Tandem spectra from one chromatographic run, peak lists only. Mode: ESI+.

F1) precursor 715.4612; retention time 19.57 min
x=715.4606 y=999

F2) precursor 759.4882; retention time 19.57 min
x=759.4873 y=999; x=623.4163 y=45; x=622.4188 y=85; x=621.4139 y=244; x=184.0745 y=94

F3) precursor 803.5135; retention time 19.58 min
x=803.5137 y=999

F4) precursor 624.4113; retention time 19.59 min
x=624.4113 y=798; x=622.4167 y=999; x=566.3691 y=76; x=565.3656 y=231; x=531.3442 y=81; x=517.3301 y=48

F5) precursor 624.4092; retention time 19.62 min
x=624.4115 y=769; x=622.4173 y=999; x=605.3950 y=39; x=566.3685 y=82; x=565.3657 y=249; x=531.3465 y=72; x=517.3315 y=63; x=309.2796 y=51

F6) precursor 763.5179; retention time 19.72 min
x=763.5181 y=999; x=507.2786 y=7

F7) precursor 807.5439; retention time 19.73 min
x=807.5445 y=999; x=551.3038 y=9

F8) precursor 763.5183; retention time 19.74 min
x=763.5182 y=999; x=507.2787 y=6

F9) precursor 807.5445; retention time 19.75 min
x=807.5441 y=999; x=551.3033 y=9

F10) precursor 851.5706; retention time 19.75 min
x=851.5702 y=999; x=595.3301 y=10

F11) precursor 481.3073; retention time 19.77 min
x=481.3065 y=999; x=284.2668 y=13; x=283.2639 y=54; x=133.0866 y=10; x=89.0596 y=8

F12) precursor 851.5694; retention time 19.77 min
x=851.5698 y=999; x=595.3301 y=9

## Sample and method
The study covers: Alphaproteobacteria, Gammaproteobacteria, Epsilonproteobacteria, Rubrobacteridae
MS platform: maXis
Preparation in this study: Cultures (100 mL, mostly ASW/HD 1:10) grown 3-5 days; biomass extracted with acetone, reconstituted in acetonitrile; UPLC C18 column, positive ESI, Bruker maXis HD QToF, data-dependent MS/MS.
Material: bacterial cells
Method: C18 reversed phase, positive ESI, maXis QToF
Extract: acetone extract of biomass
Study: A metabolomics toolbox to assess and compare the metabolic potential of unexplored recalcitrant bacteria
